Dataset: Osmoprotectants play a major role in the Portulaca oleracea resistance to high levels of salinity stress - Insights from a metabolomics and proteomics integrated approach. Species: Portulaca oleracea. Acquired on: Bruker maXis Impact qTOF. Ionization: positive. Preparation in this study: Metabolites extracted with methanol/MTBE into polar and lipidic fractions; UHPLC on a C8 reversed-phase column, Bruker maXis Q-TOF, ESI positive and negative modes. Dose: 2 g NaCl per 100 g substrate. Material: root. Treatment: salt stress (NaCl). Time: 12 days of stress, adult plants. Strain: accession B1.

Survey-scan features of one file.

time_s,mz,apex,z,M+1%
436,105.0,1.7e3,-,-
437,416.2,1.7e3,-,-
439,225.1,1.5e3,-,-
440,203.0,1.2e3,-,-
442,243.1,1.5e3,-,-
446,130.2,1.6e3,-,-
446,119.1,1.4e3,-,-
446,439.2,1.3e3,-,-
447,327.2,2.7e3,-,-
447,225.1,1.6e3,-,-
447,287.1,2.2e3,-,-
448,304.1,1.8e3,-,-
449,119.1,1.2e3,-,-
450,391.1,1.3e3,-,-
451,758.3,2.4e3,-,-
451,211.1,2.2e3,-,-
452,236.2,2.1e3,-,-
452,721.2,1.9e3,-,-
452,667.2,1.4e3,-,-
452,305.1,2.4e3,-,-
452,218.0,1.5e3,-,-
452,314.1,1.4e3,-,-
453,107.1,2.1e3,-,-
453,142.0,1.4e3,-,-
456,119.1,1.5e3,-,-
456,287.1,1.8e3,-,-
460,314.1,1.2e3,-,-
460,96.5,1.1e3,-,-
462,391.1,2.4e3,-,-
462,119.1,1.5e3,-,-
464,142.0,1.3e3,-,-
465,119.1,1.6e3,-,-
467,395.1,1.6e3,-,-
467,735.2,1.7e3,-,-
467,96.0,1.5e3,-,-
467,374.1,1.3e3,-,-
469,594.2,1.3e3,-,-
470,357.1,1.4e3,-,-
470,404.2,1.5e3,-,-
475,225.1,2.1e3,-,-
476,432.3,1.4e3,-,-
477,373.1,1.9e3,-,-
478,96.0,1.5e3,-,-
481,327.1,2.5e3,-,-
482,105.0,1.6e3,-,-
482,119.1,1.5e3,-,-
483,302.1,1.6e3,-,-
485,375.1,2.5e3,-,-
486,345.1,1.7e3,-,-
488,225.1,1.4e3,-,-
492,225.1,1.5e3,-,-
500,668.3,1.6e3,-,-
501,553.2,1.9e3,-,-
501,142.0,1.3e3,-,-
501,96.5,1.3e3,-,-
501,268.1,2.4e3,-,-
501,375.1,1.7e3,-,-
502,96.0,1.2e3,-,-
502,273.1,2.3e3,-,-
502,251.1,1.8e3,-,-
505,119.1,1.7e3,-,-
506,105.0,1.6e3,-,-
512,96.0,1.3e3,-,-
513,142.0,1.7e3,-,-
518,274.1,2.1e3,-,-
518,225.1,1.8e3,-,-
525,119.1,1.5e3,-,-
525,96.0,1.4e3,-,-
526,142.0,1.2e3,-,-
527,605.2,2.0e3,-,-
527,225.1,1.6e3,-,-
529,119.1,1.7e3,-,-
530,97.0,1.3e3,-,-
531,96.0,1.4e3,-,-
531,203.0,1.1e3,-,-
534,96.5,1.3e3,-,-
534,561.2,1.5e3,-,-
536,119.1,1.5e3,-,-
537,413.1,1.2e3,-,-
538,354.2,1.4e3,-,-
538,96.0,1.4e3,-,-
541,149.0,1.8e3,-,-
542,508.2,2.1e3,-,-
542,142.0,1.3e3,-,-
543,313.1,2.4e3,-,-
543,119.1,1.4e3,-,-
544,352.1,1.9e3,-,-
544,177.1,1.9e3,-,-
547,96.0,1.6e3,-,-
549,119.1,1.6e3,-,-
549,142.0,1.4e3,-,-
549,225.1,1.5e3,-,-
553,342.1,2.7e3,-,-
553,149.0,1.3e3,-,-
555,119.1,1.7e3,-,-
556,96.0,1.5e3,-,-
556,225.1,1.3e3,-,-
557,388.2,1.4e3,-,-
557,186.0,1.1e3,-,-
558,142.0,1.6e3,-,-
559,96.0,2.0e3,-,-
560,506.2,1.6e3,-,-
560,119.1,1.4e3,-,-
560,219.1,1.8e3,-,-
561,97.0,1.4e3,-,-
562,225.1,1.7e3,-,-
564,149.0,2.1e3,-,-
565,96.5,1.2e3,-,-
567,119.1,1.7e3,-,-
567,225.1,1.4e3,-,-
570,142.0,1.8e3,-,-
572,163.0,1.9e3,-,-
572,203.0,1.3e3,-,-
572,225.1,1.9e3,-,-
576,119.1,1.5e3,-,-
578,225.1,1.5e3,-,-
580,97.0,2.0e3,-,-
581,519.2,1.9e3,-,-
582,357.1,2.2e3,-,-
583,142.0,1.8e3,-,-
585,225.1,1.9e3,-,-
588,203.0,1.1e3,-,-
588,249.1,1.8e3,-,-
590,97.0,1.5e3,-,-
590,186.0,1.2e3,-,-
596,186.1,1.5e3,-,-
597,103.1,2.0e3,-,-
597,492.2,1.6e3,-,-
597,119.1,1.5e3,-,-
598,149.0,1.5e3,-,-
599,203.0,1.4e3,-,-
605,490.2,1.6e3,-,-
606,98.5,1.7e3,-,-
606,186.0,1.4e3,-,-
606,149.0,1.7e3,-,-
608,203.0,1.7e3,-,-
608,142.0,2.0e3,-,-
610,96.5,1.3e3,-,-
615,149.0,1.3e3,-,-
617,225.1,1.6e3,-,-
621,203.0,1.2e3,-,-
622,108.5,1.3e3,-,-
622,119.1,1.8e3,-,-
622,149.0,1.2e3,-,-
629,225.1,1.8e3,-,-
629,243.1,1.8e3,-,-
630,203.0,1.7e3,-,-
631,149.0,1.5e3,-,-
632,186.0,1.5e3,-,-
635,119.1,1.5e3,-,-
638,339.1,2.2e3,-,-
639,99.5,1.3e3,-,-
641,225.1,1.7e3,-,-
642,98.5,2.4e3,-,-
643,99.5,1.4e3,-,-
644,149.0,1.4e3,-,-
645,108.5,1.3e3,-,-
648,203.0,1.8e3,-,-
650,119.1,1.5e3,-,-
650,96.5,1.1e3,-,-
650,225.1,1.6e3,-,-
651,88.0,1.6e3,-,-
653,103.1,1.9e3,-,-
653,108.5,1.7e3,-,-
654,218.0,1.1e3,-,-
656,88.0,1.5e3,-,-
656,225.1,1.4e3,-,-
657,99.5,1.7e3,-,-
662,108.5,1.8e3,-,-
664,160.0,1.2e3,-,-
664,225.1,1.7e3,-,-
665,492.2,1.6e3,-,-
666,114.0,1.2e3,-,-
667,218.0,1.5e3,-,-
667,119.1,1.5e3,-,-
671,423.2,2.2e3,-,-
674,114.0,1.3e3,-,-
674,159.0,1.6e3,-,-
674,160.0,1.5e3,-,-
675,225.1,1.5e3,-,-
676,96.5,1.5e3,-,-
676,149.0,1.3e3,-,-
679,114.0,1.5e3,-,-
680,119.1,1.5e3,-,-
681,159.0,1.4e3,-,-
683,105.0,1.8e3,-,-
684,160.0,1.4e3,-,-
686,96.5,1.7e3,-,-
686,119.1,1.5e3,-,-
687,149.0,1.3e3,-,-
688,225.1,1.5e3,-,-
690,119.1,1.5e3,-,-
693,225.1,1.2e3,-,-
693,119.1,1.7e3,-,-
693,218.0,1.5e3,-,-
694,103.1,1.9e3,-,-
696,159.0,1.7e3,-,-
698,201.0,1.2e3,-,-
701,225.1,1.4e3,-,-
702,160.0,1.6e3,-,-
707,105.0,1.7e3,-,-
708,96.5,1.8e3,-,-
711,149.0,1.5e3,-,-
715,203.0,2.5e3,-,-
715,159.0,1.5e3,-,-
716,149.0,1.4e3,-,-
720,201.0,1.2e3,-,-
720,625.3,2.7e3,-,-
721,102.1,1.2e3,-,-
721,225.1,1.9e3,-,-
722,103.1,1.6e3,-,-
723,159.0,1.4e3,-,-
726,159.0,1.4e3,-,-
726,106.0,1.4e3,-,-
727,149.0,1.4e3,-,-
727,119.1,1.9e3,-,-
728,160.0,1.9e3,-,-
730,96.5,2.0e3,-,-
731,89.0,1.1e3,-,-
732,109.5,1.4e3,-,-
732,119.1,1.5e3,-,-
735,186.0,2.5e3,-,-
735,105.0,1.5e3,-,-
736,96.5,1.2e3,-,-
740,106.0,1.6e3,-,-
740,149.0,1.5e3,-,-
741,100.5,1.9e3,-,-
742,159.0,1.5e3,-,-
743,102.1,1.5e3,-,-
743,109.5,1.2e3,-,-
744,218.0,1.8e3,-,-
744,119.1,1.8e3,-,-
747,149.0,2.1e3,-,-
749,159.0,1.4e3,-,-
749,225.1,1.5e3,-,-
750,103.1,1.6e3,-,-
752,201.0,1.3e3,-,-
753,119.1,1.4e3,-,-
754,240.2,2.5e3,-,-
754,218.0,1.4e3,-,-
754,343.3,2.0e3,-,-
754,109.5,2.0e3,-,-
755,229.2,1.7e3,-,-
755,105.0,1.3e3,-,-
756,225.1,1.7e3,-,-
757,175.1,2.7e3,-,-
758,160.0,2.3e3,-,-
758,106.0,1.8e3,-,-
760,102.1,1.2e3,-,-
760,225.1,1.4e3,-,-
761,103.1,1.6e3,-,-
761,105.0,1.5e3,-,-
761,149.0,1.4e3,-,-
761,119.1,1.3e3,-,-
763,159.0,1.4e3,-,-
764,96.5,2.0e3,-,-
765,109.5,2.0e3,-,-
765,159.0,1.4e3,-,-
768,218.0,1.3e3,-,-
768,119.1,1.4e3,-,-
771,103.1,1.5e3,-,-
771,465.1,1.7e3,-,-
773,225.1,1.5e3,-,-
774,254.2,2.5e3,-,-
777,78.0,1.7e3,-,-
780,159.0,1.2e3,-,-
782,102.1,1.5e3,-,-
782,159.0,1.2e3,-,-
782,78.0,2.5e3,-,-
782,225.1,1.1e3,-,-
788,116.0,1.2e3,-,-
789,111.0,1.7e3,-,-
789,103.1,1.3e3,-,-
789,159.0,1.2e3,-,-
790,160.0,1.8e3,-,-
792,158.2,1.5e3,-,-
793,264.0,1.5e3,-,-
794,394.1,2.1e3,-,-
794,436.1,1.2e3,-,-
794,323.1,2.7e3,-,-
795,225.1,1.6e3,-,-
798,144.0,1.5e3,-,-
798,287.1,1.4e3,-,-
798,78.0,1.8e3,-,-
798,100.1,2.1e3,-,-
799,225.1,1.6e3,-,-
800,107.0,1.3e3,-,-
800,158.2,1.7e3,-,-
801,116.0,1.7e3,-,-
801,149.0,1.4e3,-,-
802,96.5,2.1e3,-,-
802,243.9,1.3e3,-,-
804,78.0,1.8e3,-,-
806,256.9,1.4e3,-,-
806,149.0,1.4e3,-,-
807,160.0,1.6e3,-,-
807,371.3,2.3e3,-,-
807,179.1,1.6e3,-,-
812,186.0,1.7e3,-,-
813,114.0,1.6e3,-,-
813,338.3,1.3e3,-,-
814,86.5,1.5e3,-,-
815,256.9,1.4e3,-,-
816,225.1,1.9e3,-,-
816,345.1,1.8e3,-,-
816,538.0,1.2e3,-,-
816,323.1,2.4e3,-,-
817,264.0,2.0e3,-,-
817,361.1,1.3e3,-,-
817,282.0,1.5e3,-,-
817,394.1,2.4e3,-,-
818,79.0,1.4e3,-,-
820,114.0,1.6e3,-,-
821,160.0,1.7e3,-,-
821,158.2,1.5e3,-,-
822,162.0,1.4e3,-,-
823,149.0,1.3e3,-,-
830,133.9,1.4e3,-,-
831,117.0,1.6e3,-,-
832,209.2,1.7e3,-,-
833,245.9,1.3e3,-,-
834,453.2,2.0e3,-,-
836,284.9,1.3e3,-,-
836,133.9,1.4e3,-,-
839,225.1,1.4e3,-,-
840,195.1,2.3e3,-,-
840,141.1,1.3e3,-,-
841,162.0,1.8e3,-,-
841,124.1,1.4e3,-,-
841,112.0,1.5e3,-,-
843,215.9,1.3e3,-,-
843,263.9,1.6e3,-,-
845,233.9,2.1e3,-,-
845,235.9,1.2e3,-,-
845,149.0,1.8e3,-,-
845,241.9,1.4e3,-,-
846,256.9,2.2e3,-,-
846,245.9,1.6e3,-,-
847,284.9,2.1e3,-,-
848,117.0,1.5e3,-,-
850,194.1,2.5e3,-,-
850,308.0,1.5e3,-,-
850,440.1,1.4e3,-,-
851,481.1,2.3e3,-,-
851,436.1,1.8e3,-,-
851,561.0,1.4e3,-,-
851,699.2,1.4e3,-,-
852,378.1,1.3e3,-,-
852,367.1,1.3e3,-,-
852,395.1,2.5e3,-,-
852,458.1,1.6e3,-,-
852,721.2,2.1e3,-,-
852,801.1,1.8e3,-,-
852,340.2,1.7e3,-,-
852,657.2,1.7e3,-,-
853,331.0,1.9e3,-,-
853,463.1,1.9e3,-,-
853,326.0,1.8e3,-,-
853,667.3,1.7e3,-,-
853,607.1,1.5e3,-,-
853,742.2,2.2e3,-,-
853,480.1,1.6e3,-,-
853,112.0,1.5e3,-,-
853,113.1,1.8e3,-,-
853,124.1,1.5e3,-,-
854,349.0,1.9e3,-,-
854,225.1,1.5e3,-,-
854,540.0,2.3e3,-,-
855,241.1,1.7e3,-,-
856,453.2,1.1e3,-,-
857,399.4,1.4e3,-,-
858,86.5,1.5e3,-,-
858,117.0,2.4e3,-,-
859,263.2,1.4e3,-,-
859,479.2,1.8e3,-,-
860,101.1,1.7e3,-,-
860,200.2,2.3e3,-,-
860,109.0,1.5e3,-,-
862,149.0,2.3e3,-,-
862,133.9,1.8e3,-,-
863,183.0,1.3e3,-,-
863,280.3,1.9e3,-,-
863,225.1,1.4e3,-,-
863,286.9,1.1e3,-,-
864,141.1,1.2e3,-,-
864,101.5,1.6e3,-,-
865,258.9,1.3e3,-,-
866,134.0,1.4e3,-,-
866,141.1,1.4e3,-,-
867,235.9,1.5e3,-,-
868,453.2,1.8e3,-,-
868,140.0,1.3e3,-,-
868,97.5,1.6e3,-,-
868,124.1,2.2e3,-,-
869,117.0,1.8e3,-,-
870,443.2,2.6e3,-,-
870,369.4,1.3e3,-,-
870,98.5,1.6e3,-,-
870,139.0,1.5e3,-,-
870,90.5,1.3e3,-,-
